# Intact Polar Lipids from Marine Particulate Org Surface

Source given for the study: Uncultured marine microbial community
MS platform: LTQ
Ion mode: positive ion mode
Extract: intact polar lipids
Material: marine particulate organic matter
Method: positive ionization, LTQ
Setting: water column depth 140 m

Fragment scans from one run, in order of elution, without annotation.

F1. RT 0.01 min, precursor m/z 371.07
328.965 | 999
194.979 | 410
352.993 | 275
310.951 | 244
314.145 | 234
295.029 | 117
268.907 | 81
330.050 | 70
315.237 | 69
355.148 | 55
117.017 | 35
354.064 | 33
203.057 | 32

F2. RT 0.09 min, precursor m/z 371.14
328.942 | 999
195.011 | 418
353.012 | 267
310.943 | 261
314.167 | 261
294.981 | 139
268.908 | 91
355.083 | 63
315.247 | 53
329.941 | 37
117.002 | 36
203.150 | 34
286.941 | 33
252.846 | 31

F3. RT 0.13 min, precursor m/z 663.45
607.263 | 999
551.251 | 369
608.268 | 106
552.291 | 49
495.201 | 37

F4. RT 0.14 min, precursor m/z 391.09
148.978 | 999
279.035 | 372
167.008 | 265
371.960 | 121
112.957 | 70

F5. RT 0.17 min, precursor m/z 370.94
329.025 | 999
353.024 | 215
195.004 | 208
310.940 | 177
295.008 | 78
268.910 | 54
252.826 | 34

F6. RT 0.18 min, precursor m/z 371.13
329.002 | 999
194.999 | 428
352.939 | 281
310.973 | 267
314.134 | 198
295.015 | 149
268.917 | 91
329.934 | 73
355.081 | 65
315.263 | 60
116.934 | 40
354.101 | 34
252.822 | 34
203.024 | 31

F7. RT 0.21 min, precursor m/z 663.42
607.297 | 999
551.254 | 406
608.241 | 116
552.209 | 41
495.340 | 36

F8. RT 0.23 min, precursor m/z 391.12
148.938 | 999
279.019 | 415
166.999 | 260
371.996 | 127
112.937 | 76

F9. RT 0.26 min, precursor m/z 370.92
328.951 | 999
194.950 | 428
310.956 | 283
352.988 | 282
314.154 | 243
294.970 | 130
268.844 | 97
355.055 | 64
315.184 | 51
252.838 | 43
117.000 | 38
287.011 | 31
203.055 | 31

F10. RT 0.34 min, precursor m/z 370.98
329.043 | 999
195.028 | 300
311.059 | 185
353.037 | 164
295.022 | 75
268.864 | 40
237.044 | 30

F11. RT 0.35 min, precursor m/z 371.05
328.975 | 999
195.009 | 423
310.987 | 258
352.997 | 257
314.129 | 213
294.979 | 131
268.934 | 91
355.007 | 58
315.136 | 44
330.035 | 39
252.899 | 37
116.916 | 34
286.963 | 34
353.977 | 30

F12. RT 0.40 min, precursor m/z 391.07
148.965 | 999
279.063 | 355
166.944 | 245
372.044 | 115
113.033 | 86

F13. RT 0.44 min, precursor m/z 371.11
328.976 | 999
194.972 | 389
310.966 | 253
352.992 | 247
314.173 | 188
294.956 | 130
268.935 | 89
329.955 | 70
315.248 | 50
355.038 | 49
117.017 | 41
353.960 | 38
203.051 | 34
252.820 | 33

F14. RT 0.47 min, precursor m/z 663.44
607.263 | 999
551.273 | 363
608.280 | 122
552.232 | 53
495.247 | 37

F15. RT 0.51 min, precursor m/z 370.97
328.979 | 999
195.005 | 252
311.030 | 205
353.054 | 178
294.938 | 81
268.992 | 41

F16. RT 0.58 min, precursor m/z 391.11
148.952 | 999
278.967 | 420
167.030 | 251
372.010 | 130
113.075 | 71

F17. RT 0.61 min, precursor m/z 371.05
328.994 | 999
195.024 | 422
353.006 | 262
310.974 | 250
314.150 | 163
294.944 | 135
268.899 | 95
330.058 | 64
355.087 | 52
116.956 | 42
315.185 | 41
203.122 | 31

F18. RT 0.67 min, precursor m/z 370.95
329.015 | 999
195.024 | 240
353.071 | 187
310.933 | 119
294.983 | 71
268.936 | 37
237.020 | 33
202.878 | 30

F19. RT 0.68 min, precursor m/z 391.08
148.963 | 999
279.092 | 354
167.024 | 254
371.989 | 152
260.803 | 89
112.936 | 71
260.131 | 33

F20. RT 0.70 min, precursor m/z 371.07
328.949 | 999
194.935 | 401
311.010 | 278
353.045 | 245
314.149 | 159
294.923 | 125
268.951 | 90
330.029 | 88
355.196 | 45
315.229 | 41
116.965 | 39
252.888 | 37

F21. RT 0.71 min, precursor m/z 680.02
663.375 | 999
662.738 | 292
661.308 | 213
626.965 | 55
485.167 | 52
618.558 | 50
660.418 | 46
620.317 | 45
619.213 | 43
623.020 | 40

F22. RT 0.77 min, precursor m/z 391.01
148.949 | 999
278.989 | 385
166.978 | 269
372.001 | 161
260.774 | 98
113.033 | 63
259.867 | 33

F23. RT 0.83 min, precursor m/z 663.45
607.279 | 999
551.247 | 404
608.328 | 111
552.297 | 56
495.278 | 33

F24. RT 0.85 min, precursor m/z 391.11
148.944 | 999
278.970 | 377
166.953 | 255
371.973 | 124
113.014 | 64
373.097 | 33

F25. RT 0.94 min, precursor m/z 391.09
148.915 | 999
278.948 | 366
166.940 | 271
371.994 | 117
113.057 | 67
373.139 | 33

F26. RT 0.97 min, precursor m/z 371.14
328.968 | 999
194.957 | 479
353.032 | 349
310.961 | 279
314.174 | 244
294.968 | 154
268.939 | 113
329.927 | 86
315.270 | 61
355.069 | 53
116.901 | 45
354.042 | 41
196.066 | 35
203.135 | 34

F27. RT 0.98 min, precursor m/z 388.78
370.946 | 999
195.036 | 111
297.093 | 100

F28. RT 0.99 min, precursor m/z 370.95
328.923 | 999
194.991 | 267
311.029 | 236
352.973 | 155
294.997 | 57
286.978 | 44
268.944 | 43

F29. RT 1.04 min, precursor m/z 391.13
148.915 | 999
278.978 | 375
166.975 | 257
371.997 | 124
112.995 | 59

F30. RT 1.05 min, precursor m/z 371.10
328.948 | 999
314.153 | 520
194.992 | 458
352.999 | 331
310.980 | 259
295.041 | 158
315.197 | 126
355.173 | 120
268.893 | 98
330.067 | 83
116.923 | 50
354.033 | 36
252.925 | 35
203.155 | 34

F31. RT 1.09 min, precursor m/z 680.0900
663.440 | 999
442.955 | 508
441.962 | 344
618.940 | 332
662.699 | 271
660.783 | 199
661.643 | 166
620.056 | 73
444.051 | 58
485.240 | 56
636.516 | 51
623.413 | 47
567.146 | 44
617.976 | 34

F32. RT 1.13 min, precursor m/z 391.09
148.950 | 999
278.990 | 372
166.992 | 248
113.083 | 66
372.003 | 45

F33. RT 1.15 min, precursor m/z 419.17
274.918 | 999
126.997 | 534
149.022 | 524
293.073 | 405
274.187 | 184
166.970 | 161
400.263 | 90
401.266 | 88
402.238 | 69
359.182 | 36
330.055 | 32

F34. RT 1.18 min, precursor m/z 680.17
663.274 | 999
442.970 | 664
441.957 | 502
618.960 | 496
661.020 | 214
662.134 | 213
619.940 | 118
443.908 | 97
617.857 | 84
635.915 | 44
560.924 | 43
576.931 | 41
623.052 | 36
485.043 | 32

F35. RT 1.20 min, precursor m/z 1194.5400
729.003 | 999
784.927 | 833
840.818 | 618
731.429 | 433
675.381 | 397
563.224 | 387
619.289 | 318
784.300 | 203
897.146 | 148
843.354 | 95
1063.946 | 79
899.688 | 78
896.487 | 78
1175.586 | 73

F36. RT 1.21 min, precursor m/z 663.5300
607.289 | 999
551.243 | 382
608.374 | 126
552.356 | 50

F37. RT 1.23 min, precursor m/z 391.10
148.966 | 999
279.047 | 370
166.983 | 255
112.986 | 73
372.083 | 53

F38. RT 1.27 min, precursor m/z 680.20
663.361 | 999
442.935 | 967
441.930 | 566
618.968 | 418
662.667 | 379
660.897 | 202
618.094 | 158
444.034 | 133
661.734 | 131
619.927 | 131
560.761 | 65
636.091 | 58
484.011 | 52
484.949 | 46

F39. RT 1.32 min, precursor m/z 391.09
148.962 | 999
278.949 | 357
166.997 | 256
260.302 | 76
260.939 | 61
113.012 | 60
372.088 | 42

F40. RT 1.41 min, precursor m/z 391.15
148.951 | 999
278.953 | 411
166.973 | 296
260.740 | 129
113.040 | 70
372.110 | 38

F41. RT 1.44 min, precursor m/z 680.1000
442.960 | 999
441.988 | 695
618.951 | 693
661.137 | 430
662.370 | 298
663.411 | 183
619.981 | 169
444.022 | 101
623.156 | 97
485.015 | 94
660.448 | 84
617.917 | 66
576.923 | 62
560.945 | 59

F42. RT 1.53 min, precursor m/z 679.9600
442.924 | 999
618.998 | 732
441.898 | 665
661.284 | 428
620.001 | 193
660.673 | 190
662.441 | 187
618.155 | 184
443.909 | 90
485.063 | 80
635.834 | 70
623.249 | 67
486.041 | 56
663.360 | 50

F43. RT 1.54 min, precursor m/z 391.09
148.953 | 999
279.070 | 375
166.998 | 261
113.028 | 75
260.910 | 73
260.158 | 69

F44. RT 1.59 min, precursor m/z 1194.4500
728.991 | 999
784.836 | 851
563.302 | 529
841.085 | 459
731.479 | 416
675.402 | 389
619.298 | 346
1175.447 | 234
840.429 | 219
896.900 | 215
1063.128 | 113
891.681 | 100
952.780 | 81
787.436 | 80

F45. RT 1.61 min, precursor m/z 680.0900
442.971 | 999
618.998 | 818
441.976 | 621
661.024 | 486
618.144 | 154
485.092 | 153
619.924 | 141
661.921 | 92
444.015 | 84
662.916 | 80
635.966 | 69
576.905 | 64
660.191 | 58
623.193 | 56

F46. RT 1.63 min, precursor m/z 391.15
148.935 | 999
279.111 | 326
166.999 | 228
260.726 | 81
113.066 | 59
259.977 | 50
373.218 | 43

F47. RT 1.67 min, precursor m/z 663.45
607.302 | 999
551.251 | 365
608.391 | 241
552.261 | 102
495.250 | 50

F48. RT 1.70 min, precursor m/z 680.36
619.013 | 999
660.994 | 863
663.288 | 846
442.991 | 778
442.136 | 620
623.402 | 231
618.365 | 206
662.036 | 191
619.951 | 190
485.029 | 171
624.556 | 107
635.415 | 69
577.816 | 67
407.227 | 66

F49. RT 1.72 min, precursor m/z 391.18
148.938 | 999
278.978 | 428
166.963 | 238
260.783 | 95
113.002 | 71
259.993 | 52

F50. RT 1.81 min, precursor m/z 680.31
663.228 | 999
619.010 | 218
442.994 | 195
660.911 | 184
485.060 | 165
442.087 | 119
623.502 | 93
661.672 | 76
350.176 | 68
678.703 | 65
560.884 | 47
618.192 | 41
635.249 | 38
508.415 | 38

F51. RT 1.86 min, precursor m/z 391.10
148.927 | 999
278.951 | 390
166.991 | 245
260.725 | 125
112.999 | 54

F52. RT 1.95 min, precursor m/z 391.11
148.983 | 999
372.300 | 598
377.199 | 504
348.167 | 379
355.825 | 374
373.322 | 335
297.361 | 312
329.176 | 287
331.166 | 274
349.048 | 202
308.139 | 200
263.043 | 182
260.167 | 175
265.309 | 168

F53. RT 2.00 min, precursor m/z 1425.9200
1406.205 | 999
1408.140 | 919
1407.197 | 886
429.040 | 880
1423.591 | 842
1424.386 | 833
503.001 | 579
1181.407 | 308
1388.912 | 263
430.105 | 258
1221.020 | 230
1390.035 | 227
503.935 | 212
1138.227 | 191

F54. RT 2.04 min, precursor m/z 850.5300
577.495 | 999
551.408 | 969
549.470 | 193
575.543 | 73
833.721 | 63
831.549 | 31
552.513 | 30
605.633 | 30

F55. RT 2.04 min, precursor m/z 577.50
313.335 | 999
265.224 | 957
247.256 | 330
239.036 | 330
321.272 | 193
503.261 | 108
297.263 | 80
205.236 | 73
165.127 | 65
221.191 | 60
237.227 | 59
319.381 | 57
320.391 | 46
177.093 | 42

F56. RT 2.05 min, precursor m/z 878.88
577.508 | 999
579.550 | 840
578.503 | 345
605.536 | 337
603.485 | 85
604.513 | 81
580.463 | 77
861.614 | 67
860.628 | 59
549.523 | 34
859.645 | 31

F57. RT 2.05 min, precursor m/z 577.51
265.295 | 999
313.292 | 749
247.254 | 374
239.111 | 251
321.275 | 106
503.521 | 89
314.355 | 58
177.171 | 50
165.188 | 43
311.293 | 40
237.179 | 37

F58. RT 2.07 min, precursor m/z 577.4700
265.257 | 999
313.201 | 668
239.206 | 350
247.303 | 201
503.507 | 166
321.390 | 97
165.168 | 54
191.112 | 43
177.187 | 42
311.365 | 35
263.177 | 30

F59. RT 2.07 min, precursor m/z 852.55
551.458 | 999
577.508 | 859
552.486 | 348
578.486 | 341
579.508 | 235
549.485 | 82
833.559 | 62
553.525 | 61
834.562 | 32

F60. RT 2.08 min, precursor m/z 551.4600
239.083 | 999
239.991 | 162
211.180 | 130
313.354 | 105
221.283 | 104
165.178 | 59
150.975 | 58
295.286 | 57
212.097 | 48
265.210 | 46
257.292 | 33

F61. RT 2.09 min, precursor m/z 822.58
549.426 | 999
523.427 | 764
577.462 | 414
551.462 | 210
805.700 | 69
550.436 | 39

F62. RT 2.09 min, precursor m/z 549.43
265.263 | 999
237.274 | 714
313.388 | 456
285.282 | 446
239.133 | 360
293.335 | 271
247.239 | 234
211.119 | 219
475.492 | 195
321.330 | 189
219.084 | 176
311.371 | 112
165.012 | 70
205.209 | 59

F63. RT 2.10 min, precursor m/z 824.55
551.506 | 999
523.463 | 536
549.476 | 535
550.478 | 242
577.476 | 206
524.477 | 178
578.493 | 93
579.537 | 79
805.512 | 52
552.490 | 45

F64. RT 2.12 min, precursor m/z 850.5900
577.453 | 999
551.527 | 878
549.454 | 246
550.805 | 130
575.448 | 105
833.625 | 52

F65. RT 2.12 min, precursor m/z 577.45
265.176 | 999
313.257 | 811
239.124 | 355
247.265 | 248
321.317 | 115
297.316 | 68
503.552 | 51
163.080 | 45
314.236 | 38
165.183 | 35
391.370 | 32
311.124 | 30

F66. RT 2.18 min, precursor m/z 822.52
549.425 | 999
523.424 | 725
577.494 | 346
551.484 | 211
547.507 | 93
550.445 | 63
805.704 | 55
521.500 | 50
576.633 | 45
575.504 | 45
524.492 | 33

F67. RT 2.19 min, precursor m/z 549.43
265.207 | 999
313.286 | 813
285.221 | 746
237.220 | 711
219.260 | 384
239.266 | 288
211.158 | 213
293.321 | 195
311.218 | 173
151.180 | 105
475.662 | 103
321.184 | 90
163.205 | 86
320.295 | 80

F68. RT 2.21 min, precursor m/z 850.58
577.528 | 999
551.486 | 928
549.466 | 299
550.699 | 142
575.435 | 131
576.624 | 79
833.640 | 56
552.497 | 37
579.573 | 36
831.531 | 35
605.638 | 34
603.540 | 34

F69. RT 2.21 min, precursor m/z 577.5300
265.169 | 999
313.338 | 827
239.083 | 388
247.301 | 377
503.511 | 156
321.328 | 134
221.150 | 68
263.165 | 59
303.324 | 44
163.148 | 44
311.186 | 35
502.535 | 32
337.356 | 31

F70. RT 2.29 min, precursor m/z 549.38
285.212 | 999
237.159 | 886
313.300 | 871
265.268 | 724
211.127 | 452
239.079 | 418
219.251 | 300
247.277 | 216
293.208 | 150
220.135 | 103
311.234 | 89
321.306 | 89
297.289 | 79
474.970 | 69

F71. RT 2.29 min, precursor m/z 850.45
577.425 | 999
551.498 | 967
549.465 | 339
575.472 | 142
550.601 | 133
833.629 | 68
603.463 | 50
605.564 | 48
552.515 | 45
831.602 | 41
579.503 | 32

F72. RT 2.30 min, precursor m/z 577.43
265.164 | 999
313.312 | 839
247.288 | 369
239.282 | 258
321.335 | 173
165.040 | 85
297.258 | 80
167.111 | 73
314.167 | 71
221.233 | 70
320.292 | 68
502.889 | 66
177.130 | 61
240.179 | 44

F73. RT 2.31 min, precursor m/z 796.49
523.487 | 999
549.406 | 369
551.504 | 332
495.456 | 253
521.502 | 213
550.475 | 185
522.621 | 152
496.499 | 84
524.463 | 83
777.548 | 41

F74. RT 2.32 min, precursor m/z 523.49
211.153 | 999
239.227 | 925
221.174 | 157
237.218 | 122
212.268 | 106
286.306 | 66
293.161 | 64
269.254 | 60
151.116 | 53
193.230 | 51
294.983 | 46
165.191 | 44
448.268 | 36
287.126 | 34

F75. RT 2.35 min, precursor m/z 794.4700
549.442 | 999
521.397 | 970
495.407 | 635
523.464 | 568
547.418 | 236
522.478 | 189
548.425 | 125
777.663 | 84
496.487 | 49
519.419 | 49
776.626 | 45
775.615 | 42
524.515 | 38

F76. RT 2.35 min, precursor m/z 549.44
265.196 | 999
285.210 | 513
313.203 | 500
238.198 | 367
211.228 | 350
286.183 | 301
237.225 | 235
302.346 | 234
219.249 | 230
263.192 | 217
245.290 | 185
320.197 | 184
264.229 | 141
150.811 | 134

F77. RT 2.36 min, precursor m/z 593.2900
533.317 | 999
534.283 | 268
532.438 | 138

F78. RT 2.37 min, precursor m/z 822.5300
549.413 | 999
523.450 | 767
577.494 | 343
551.480 | 199
547.456 | 130
575.420 | 78
550.414 | 77
521.455 | 59
805.666 | 55
576.676 | 46
524.451 | 39
804.677 | 31

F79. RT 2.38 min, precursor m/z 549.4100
265.264 | 999
237.235 | 911
313.280 | 876
285.278 | 476
219.131 | 467
247.107 | 448
211.145 | 430
239.223 | 350
475.551 | 230
321.399 | 200
293.234 | 119
238.261 | 113
163.004 | 113
474.817 | 106

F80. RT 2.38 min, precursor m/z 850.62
577.439 | 999
551.506 | 905
549.527 | 310
550.808 | 175
575.480 | 124
833.639 | 64
552.506 | 43
603.463 | 41
831.592 | 41
605.605 | 37
832.801 | 34
579.594 | 31

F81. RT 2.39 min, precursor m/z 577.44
265.201 | 999
313.316 | 850
247.299 | 461
239.218 | 353
503.032 | 99
321.310 | 94
163.152 | 90
264.318 | 78
165.097 | 53
297.176 | 44
323.385 | 40
265.990 | 32
320.229 | 31
191.108 | 30

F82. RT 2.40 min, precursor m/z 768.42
495.426 | 999
523.460 | 902
521.441 | 390
522.503 | 209
496.430 | 125
750.651 | 53
467.400 | 49
749.587 | 39
493.401 | 31

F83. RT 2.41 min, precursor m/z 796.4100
523.478 | 999
549.459 | 464
551.479 | 321
495.433 | 310
521.548 | 299
550.461 | 186
522.637 | 166
496.451 | 119
524.464 | 106
777.622 | 51

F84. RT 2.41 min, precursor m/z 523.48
211.081 | 999
239.208 | 602
221.205 | 125
237.240 | 117
219.270 | 82
151.193 | 80
285.299 | 66
220.109 | 65
212.145 | 61
193.096 | 55
165.113 | 46
240.081 | 38
164.194 | 33
433.222 | 32

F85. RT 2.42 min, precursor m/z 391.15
148.948 | 999
279.046 | 407
166.927 | 267
113.089 | 51

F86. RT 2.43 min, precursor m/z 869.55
591.288 | 999
531.261 | 392
592.257 | 308
523.480 | 189
590.543 | 164
532.235 | 126
524.512 | 67
851.631 | 65
549.487 | 46
595.493 | 40
522.620 | 31

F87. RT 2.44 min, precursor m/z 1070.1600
1051.800 | 999
406.317 | 808
1050.989 | 787
1052.947 | 743
791.416 | 518
795.605 | 507
523.476 | 464
1070.152 | 389
1037.805 | 349
1033.783 | 336
823.646 | 324
790.356 | 315
1068.168 | 263
1050.249 | 224

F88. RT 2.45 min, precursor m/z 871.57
593.302 | 999
533.320 | 391
594.271 | 313
592.420 | 268
591.329 | 139
534.268 | 132
532.478 | 54
531.286 | 54

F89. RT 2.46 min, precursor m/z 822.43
549.396 | 999
523.417 | 772
577.504 | 317
551.464 | 217
547.465 | 111
550.458 | 72
575.433 | 65
805.621 | 60
521.469 | 57
576.649 | 53
524.461 | 43
803.548 | 37

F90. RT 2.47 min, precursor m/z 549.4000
237.254 | 999
265.263 | 922
313.275 | 742
285.249 | 641
239.050 | 382
211.066 | 374
219.196 | 350
247.209 | 350
475.481 | 200
293.331 | 147
149.077 | 113
295.239 | 85
320.210 | 79
286.215 | 75

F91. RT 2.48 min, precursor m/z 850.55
577.505 | 999
551.512 | 971
549.448 | 315
575.437 | 133
550.518 | 114
833.659 | 67
576.432 | 65
603.481 | 54
831.647 | 52
552.471 | 47
605.631 | 45
579.576 | 43
